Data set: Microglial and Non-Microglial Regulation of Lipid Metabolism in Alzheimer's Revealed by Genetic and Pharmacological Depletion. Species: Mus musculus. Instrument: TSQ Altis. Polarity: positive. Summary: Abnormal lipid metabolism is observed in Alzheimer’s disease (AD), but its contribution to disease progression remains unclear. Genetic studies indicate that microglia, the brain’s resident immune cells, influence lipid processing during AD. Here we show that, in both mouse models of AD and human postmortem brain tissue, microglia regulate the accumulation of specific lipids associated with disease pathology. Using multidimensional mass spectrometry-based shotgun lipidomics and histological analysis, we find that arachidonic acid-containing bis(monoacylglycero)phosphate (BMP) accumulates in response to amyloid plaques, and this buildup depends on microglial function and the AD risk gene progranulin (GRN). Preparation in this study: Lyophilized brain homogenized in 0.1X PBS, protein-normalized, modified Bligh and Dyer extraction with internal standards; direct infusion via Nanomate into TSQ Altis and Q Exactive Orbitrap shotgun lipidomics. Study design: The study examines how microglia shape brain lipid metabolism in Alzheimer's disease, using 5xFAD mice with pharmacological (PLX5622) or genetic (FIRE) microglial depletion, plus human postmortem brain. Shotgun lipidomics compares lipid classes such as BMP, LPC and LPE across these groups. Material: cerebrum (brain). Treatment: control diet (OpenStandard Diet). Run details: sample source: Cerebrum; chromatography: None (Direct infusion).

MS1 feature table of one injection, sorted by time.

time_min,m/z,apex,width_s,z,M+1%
6.60,881.8,8.6e4,4,-,-
6.60,620.8,7.2e4,6,-,-
6.60,642.9,6.2e4,17,-,-
6.61,895.1,8.8e4,2,-,-
6.61,619.8,8.1e4,6,-,-
6.61,955.4,7.8e4,3,-,-
6.61,698.9,4.4e4,13,-,-
6.61,639.0,3.6e4,6,-,-
6.63,662.6,2.4e5,5,-,-
6.63,931.8,1.7e5,4,1,79
6.63,930.4,1.6e5,3,-,-
6.63,734.2,1.6e5,4,-,-
6.63,661.9,1.4e5,4,-,-
6.63,763.9,1.4e5,8,-,-
6.63,664.8,1.4e5,6,-,-
6.63,868.7,1.3e5,4,-,-
6.63,660.7,1.0e5,6,-,-
6.63,871.5,6.0e4,14,-,-
6.63,691.8,5.9e4,6,-,-
6.63,830.2,5.6e4,5,-,-
6.63,912.6,5.6e4,9,-,-
6.63,985.1,5.0e4,13,-,-
6.63,972.5,4.7e4,8,-,-
6.63,957.1,4.6e4,6,-,-
6.63,921.5,4.2e4,16,-,-
6.64,727.5,1.6e5,3,-,-
6.64,644.2,1.1e5,6,-,-
6.64,700.8,1.1e5,6,-,-
6.64,848.1,4.9e4,6,-,-
6.64,890.2,4.0e4,10,-,-
6.64,966.1,3.4e4,7,-,-
6.65,646.5,2.5e5,4,-,-
6.65,901.8,2.5e5,6,1,41
6.65,647.2,2.1e5,3,-,-
6.65,648.5,2.0e5,4,-,-
6.65,647.7,1.9e5,4,-,-
6.65,726.1,9.8e4,6,-,-
6.65,645.7,8.0e4,6,-,-
6.65,610.9,5.1e4,6,-,-
6.65,935.7,4.7e4,10,-,-
